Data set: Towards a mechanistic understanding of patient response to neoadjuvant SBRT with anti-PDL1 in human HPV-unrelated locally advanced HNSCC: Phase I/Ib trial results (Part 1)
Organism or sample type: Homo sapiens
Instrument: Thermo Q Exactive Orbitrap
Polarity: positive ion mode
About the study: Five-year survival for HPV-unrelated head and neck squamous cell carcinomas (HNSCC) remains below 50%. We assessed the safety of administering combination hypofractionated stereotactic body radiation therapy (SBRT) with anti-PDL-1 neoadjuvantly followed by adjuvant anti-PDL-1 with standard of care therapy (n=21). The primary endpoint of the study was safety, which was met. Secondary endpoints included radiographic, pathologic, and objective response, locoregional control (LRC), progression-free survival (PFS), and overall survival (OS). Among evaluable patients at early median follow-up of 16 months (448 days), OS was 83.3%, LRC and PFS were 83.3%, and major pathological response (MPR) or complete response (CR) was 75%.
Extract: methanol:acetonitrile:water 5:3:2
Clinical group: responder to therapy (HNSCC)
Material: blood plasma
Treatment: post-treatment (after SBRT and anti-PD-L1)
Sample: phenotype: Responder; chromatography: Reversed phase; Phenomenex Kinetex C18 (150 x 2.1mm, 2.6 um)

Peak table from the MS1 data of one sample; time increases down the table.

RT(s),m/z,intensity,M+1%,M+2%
114,542.322,8.5e4,-,-
114,309.226,8.0e4,-,-
114,585.270,6.2e4,-,-
114,263.149,5.4e4,-,-
114,109.102,1.5e5,-,-
114,125.000,1.4e5,-,-
114,107.071,1.3e5,-,-
114,69.046,1.3e5,-,-
114,132.531,1.2e5,-,-
114,582.206,1.1e5,46,-
114,358.258,9.6e4,-,-
114,158.986,8.0e4,-,-
114,184.985,7.6e4,-,-
114,195.138,6.9e4,-,-
114,170.154,6.1e4,-,-
114,656.224,6.0e4,-,-
114,151.035,5.7e4,-,-
114,167.998,5.7e4,-,-
114,97.992,5.2e4,-,-
114,158.154,4.9e4,-,-
114,500.276,4.9e4,-,-
115,429.152,2.7e5,29,-
115,112.018,2.5e5,-,-
115,81.045,2.0e5,-,-
115,510.355,2.0e5,-,-
115,139.112,1.3e5,-,-
115,305.159,1.3e5,-,-
115,287.148,1.2e5,-,-
115,109.522,1.2e5,-,-
115,285.169,1.1e5,-,-
115,296.146,1.0e5,-,-
115,199.133,9.8e4,-,-
115,322.185,9.6e4,-,-
115,89.060,9.5e4,-,-
115,730.592,9.5e4,-,-
115,95.061,9.5e4,-,-
115,814.685,9.1e4,-,-
115,212.164,9.0e4,-,-
115,113.035,8.4e4,-,-
115,325.164,7.5e4,-,-
115,603.334,7.5e4,-,-
115,171.138,7.3e4,-,-
115,163.112,7.3e4,-,-
115,195.993,7.2e4,-,-
115,149.060,6.9e4,-,-
115,207.159,6.9e4,-,-
115,247.133,6.8e4,-,-
115,380.256,6.6e4,-,-
115,465.128,6.6e4,-,-
115,131.053,5.6e4,-,-
115,211.169,5.4e4,-,-
115,187.134,5.4e4,-,-
115,774.564,4.1e4,-,-
115,144.982,2.6e5,-,-
115,139.988,1.6e5,-,-
115,219.159,1.5e5,-,-
115,500.341,1.2e5,-,-
115,482.324,1.2e5,-,-
115,155.047,1.1e5,-,-
115,161.096,8.3e4,-,-
115,886.526,8.2e4,-,-
115,271.226,8.0e4,-,-
115,588.394,7.3e4,-,-
115,90.508,7.2e4,-,-
115,109.023,6.8e4,-,-
115,242.175,6.3e4,-,-
115,908.508,5.6e4,-,-
115,417.105,5.2e4,-,-
115,610.183,5.0e4,-,-
115,456.316,1.6e5,-,-
115,412.290,1.5e5,-,-
115,363.217,1.4e5,-,-
115,544.369,1.1e5,-,-
115,235.133,1.0e5,-,-
115,122.097,9.6e4,-,-
115,328.248,8.2e4,-,-
115,264.217,8.1e4,-,-
115,117.066,6.7e4,-,-
115,350.217,4.8e4,-,-
115,246.170,4.2e4,-,-
116,129.127,3.5e5,-,-
116,142.123,3.0e5,-,-
116,399.142,2.9e5,-,-
116,878.499,2.6e5,47,-
116,223.133,2.2e5,-,-
116,137.096,1.8e5,-,-
116,220.583,1.4e5,-,-
116,111.117,1.3e5,-,-
116,225.159,1.2e5,-,-
116,856.516,1.1e5,75,-
116,263.185,1.0e5,-,-
116,267.135,1.0e5,-,-
116,415.105,9.0e4,-,-
116,271.154,8.6e4,-,-
116,297.242,6.9e4,-,-
116,102.536,6.5e4,-,-
116,88.113,6.0e4,-,-
116,149.096,5.9e4,-,-
116,87.092,5.3e4,-,-
116,369.351,4.7e4,-,-
116,83.487,1.4e5,-,-
116,82.638,1.4e5,-,-
116,287.185,6.1e4,-,-
116,343.787,6.1e4,-,-
116,111.045,1.9e5,-,-
116,141.127,3.8e4,-,-
117,102.055,1.1e5,-,-
117,468.308,1.0e5,-,-
117,329.270,6.5e4,-,-
117,299.258,5.4e4,-,-
117,151.075,5.4e4,-,-
117,706.537,5.1e4,-,-
117,261.169,5.1e4,-,-
117,328.211,4.9e4,-,-
117,253.143,9.9e4,-,-
117,265.143,9.9e4,-,-
117,111.092,3.9e4,-,-
117,226.180,3.4e5,12,-
117,171.149,2.9e5,-,-
117,244.190,2.6e5,18,-
117,729.589,1.6e5,-,-
117,226.216,1.1e5,-,-
117,478.332,1.0e5,-,-
117,316.212,5.5e4,-,-
117,115.076,5.1e4,-,-
117,466.264,4.8e4,-,-
117,727.573,4.7e4,-,-
117,394.280,3.9e4,-,-
117,392.228,3.4e4,-,-
118,239.118,3.4e5,22,-
118,480.344,2.5e5,-,-
118,756.552,2.5e5,55,-
118,780.552,2.4e5,60,-
118,275.148,2.2e5,-,-
118,426.225,2.1e5,23,-
118,689.558,2.1e5,-,-
118,482.360,1.9e5,-,-
118,536.270,1.9e5,-,-
118,785.650,1.8e5,-,-
118,811.667,1.8e5,48,-
118,470.332,1.6e5,-,-
118,240.232,1.5e5,-,-
118,766.573,1.3e5,48,-
118,343.285,1.1e5,-,-
118,800.614,1.1e5,-,-
118,759.633,1.1e5,-,-
118,256.190,9.9e4,-,-
118,508.340,9.9e4,-,-
118,198.149,9.7e4,-,-
118,349.222,9.6e4,-,-
118,292.175,9.1e4,-,-
118,744.553,8.6e4,49,-
118,347.206,8.4e4,-,-
118,154.123,8.3e4,-,-
118,227.200,7.9e4,-,-
118,329.195,7.8e4,-,-
118,646.436,7.6e4,-,-
118,255.159,7.5e4,-,-
118,476.276,7.3e4,-,-
118,166.026,7.3e4,-,-
118,330.227,6.5e4,-,-
118,213.142,6.4e4,-,-
118,480.308,6.4e4,-,-
118,197.153,6.1e4,-,-
118,787.662,6.0e4,-,-
118,153.127,5.9e4,-,-
118,257.138,5.8e4,-,-
118,442.301,5.8e4,-,-
118,792.588,5.2e4,-,-
118,181.086,5.2e4,-,-
118,213.148,5.0e4,-,-
118,770.566,5.0e4,-,-
118,267.159,4.9e4,-,-
118,129.066,4.7e4,-,-
118,297.167,4.7e4,-,-
118,100.051,4.4e4,-,-
118,237.148,4.3e4,-,-
118,89.069,4.2e4,-,-
118,81.071,4.0e4,-,-
118,320.206,3.9e4,-,-
118,215.164,3.8e4,-,-
118,237.872,3.7e4,-,-
118,338.341,3.0e4,-,-
118,457.183,3.5e5,23,-
118,257.174,3.3e5,-,-
118,546.355,3.0e5,31,-
118,514.358,1.6e5,-,-
118,813.682,1.5e5,-,-
118,193.122,1.4e5,-,-
118,502.292,1.4e5,25,-
118,83.041,1.4e5,-,-
118,602.410,1.3e5,-,-
118,177.091,1.3e5,-,-
118,558.384,1.2e5,-,-
118,230.248,1.2e5,-,-
118,342.264,1.1e5,-,-
118,255.206,1.1e5,-,-
118,936.540,1.1e5,-,-
118,146.980,1.1e5,-,-
118,217.122,9.2e4,-,-
118,205.122,8.5e4,-,-
118,730.537,7.6e4,63,-
118,804.550,7.4e4,-,-
118,534.295,7.2e4,-,-
118,746.567,7.2e4,58,-
118,452.276,6.7e4,-,-
118,345.190,6.6e4,-,-
118,223.096,6.2e4,-,-
118,570.354,6.1e4,-,-
118,834.597,5.9e4,80,-
118,177.148,5.8e4,-,-
118,343.266,5.6e4,-,-
118,382.280,5.4e4,-,-
118,746.604,5.1e4,-,-
118,264.268,4.9e4,-,-
118,796.582,4.2e4,-,-
118,322.077,4.0e4,-,-
118,83.045,3.9e4,-,-
118,317.659,3.7e4,-,-
118,183.101,3.4e4,-,-
118,129.091,3.4e5,-,-
118,914.559,2.1e5,73,-
118,82.638,1.2e5,-,-
118,426.306,1.1e5,-,-
118,214.180,9.6e4,-,-
118,209.154,7.1e4,-,-
118,594.311,5.9e4,-,-
118,519.243,5.5e4,-,-
118,247.154,4.3e4,-,-
118,294.227,3.1e4,-,-
119,275.185,3.4e5,-,-
119,83.082,1.6e5,-,-
119,105.043,1.5e5,-,-
119,297.131,5.6e4,-,-
119,731.603,4.9e4,-,-
119,142.050,2.9e4,-,-
119,547.274,1.7e5,41,-
119,494.296,1.1e5,-,-
119,690.562,1.0e5,-,-
119,342.277,9.4e4,-,-
119,277.128,7.4e4,-,-
119,227.164,7.0e4,-,-
119,572.371,6.4e4,-,-
119,83.488,5.9e4,-,-
119,801.617,5.9e4,-,-
119,772.582,5.7e4,-,-
119,937.543,5.4e4,-,-
119,616.426,4.7e4,-,-
119,203.091,4.1e4,-,-
119,660.451,4.1e4,-,-
119,185.117,3.2e4,-,-
119,499.251,2.9e4,-,-
120,83.081,8.9e4,-,-
120,569.256,6.6e4,-,-
120,342.779,3.8e4,-,-
120,237.087,2.9e4,-,-
120,511.358,2.6e4,-,-
120,495.299,2.3e4,-,-
120,800.579,2.2e4,-,-
120,172.169,2.1e4,-,-
120,81.018,2.0e4,-,-
120,124.076,1.6e4,-,-
120,241.216,1.6e4,-,-
120,331.247,2.4e5,24,-
120,295.226,2.3e5,26,-
120,156.138,1.6e5,-,-
120,212.020,8.9e4,-,-
120,254.247,8.1e4,-,-
120,572.399,5.1e4,-,-
120,353.229,4.9e4,-,-
120,459.258,4.7e4,-,-
120,344.279,3.5e4,-,-
120,522.326,3.2e4,-,-
120,223.109,2.9e4,-,-
120,311.221,2.2e4,-,-
120,190.050,2.1e4,-,-
120,833.586,2.1e4,-,-
120,137.065,2.1e4,-,-
120,256.263,2.0e4,-,-
121,429.248,3.2e5,26,-
121,492.316,3.1e5,24,-
121,181.122,1.1e5,-,-
121,470.244,1.1e5,-,-
121,942.589,5.4e4,37,-
121,403.232,5.0e4,-,-
121,528.374,4.4e4,-,-
121,484.348,3.7e4,-,-
121,105.111,3.7e4,-,-
121,163.075,3.5e4,-,-
121,327.216,3.0e4,-,-
121,136.022,2.7e4,-,-
121,94.066,2.6e4,-,-
121,477.269,2.1e4,-,-
121,376.305,2.0e4,-,-
121,186.076,1.7e4,-,-
121,239.164,1.7e4,-,-
121,777.609,1.7e4,-,-
121,348.274,2.2e4,-,-
121,214.253,1.7e4,-,-
122,622.342,1.2e5,32,-
122,231.138,1.8e4,-,-
122,764.596,1.7e4,-,-
122,707.540,1.5e4,-,-
122,478.330,5.0e4,-,-
122,191.164,3.8e4,-,-
122,207.138,2.2e4,-,-
122,95.086,1.4e4,-,-
122,205.086,1.3e4,-,-
122,83.082,3.3e4,-,-
123,228.196,3.1e5,-,-
123,269.258,1.5e5,18,-
123,526.292,1.4e5,-,-
123,454.292,7.3e4,20,-
123,587.306,5.3e4,-,-
123,233.157,5.1e4,-,-
123,485.214,5.1e4,-,-
123,193.159,2.9e4,-,-
123,224.067,2.5e4,-,-
123,260.185,1.8e4,-,-
123,483.327,1.8e4,-,-
123,240.196,1.7e4,-,-
123,737.577,1.6e4,-,-
123,814.628,1.6e4,-,-
123,256.154,6.3e4,-,-
123,627.298,4.5e4,-,-
123,177.164,3.4e4,-,-
123,802.591,1.5e4,-,-
123,659.834,1.3e4,-,-
123,83.075,1.3e4,-,-
123,751.592,8.0e3,-,-
124,575.305,2.3e5,33,-
124,279.093,1.4e5,17,-
124,597.287,1.1e5,30,-
124,370.295,5.1e4,-,-
124,620.363,4.0e4,-,-
124,233.110,3.8e4,-,-
124,680.384,3.7e4,23,-
124,192.138,3.3e4,-,-
124,432.310,2.6e4,-,-
124,195.174,2.4e4,-,-
124,258.279,1.5e4,-,-
124,685.339,1.4e4,-,-
124,630.192,1.4e4,-,-
124,813.617,1.3e4,-,-
124,750.389,1.3e4,-,-
124,142.086,1.3e4,-,-
124,327.271,1.1e4,-,-
124,277.201,1.1e4,-,-
124,174.149,9.1e3,-,-
124,527.380,7.2e3,-,-
124,650.374,1.8e5,33,-
124,237.109,1.5e5,-,-
124,197.117,9.8e4,-,-
124,111.044,8.2e4,-,-
124,450.321,7.1e4,29,-
124,268.263,5.9e4,-,-
124,253.083,5.4e4,-,-
124,678.405,4.7e4,-,-
124,229.199,4.6e4,-,-
124,109.065,4.3e4,-,-
124,251.127,4.2e4,-,-
124,217.104,4.2e4,-,-
124,615.337,4.1e4,28,-
124,170.154,4.1e4,-,-
124,156.042,3.1e4,-,-
124,283.238,2.1e4,-,-
124,209.117,2.1e4,-,-
124,656.332,2.0e4,-,-
124,233.078,1.6e4,-,-
124,189.148,1.6e4,-,-
124,255.206,1.5e4,-,-
124,130.058,1.4e4,-,-
124,262.165,1.3e4,-,-
124,414.300,1.2e4,-,-
124,170.081,7.9e3,-,-
125,633.347,2.8e4,-,-
125,327.008,3.7e4,-,-
125,329.005,3.3e4,-,-
125,393.285,1.6e4,-,-
125,794.566,1.1e4,-,-
125,331.002,8.2e3,-,-
125,652.732,6.7e3,-,-
125,717.589,5.2e3,-,-
126,655.329,6.2e4,-,-
126,305.222,2.6e4,-,-
126,445.279,6.4e3,-,-
126,460.269,8.7e4,25,-
126,432.238,7.8e4,24,-
126,390.212,6.5e4,-,-
126,225.196,5.0e4,14,-
126,373.185,4.5e4,-,-
126,708.415,4.2e4,35,-
126,177.091,4.0e4,-,-
126,295.190,3.2e4,-,-
126,177.054,2.8e4,-,-
126,778.421,2.7e4,-,-
126,282.279,2.5e4,-,-
126,387.192,2.4e4,-,-
126,119.086,2.4e4,-,-
126,300.289,2.1e4,-,-
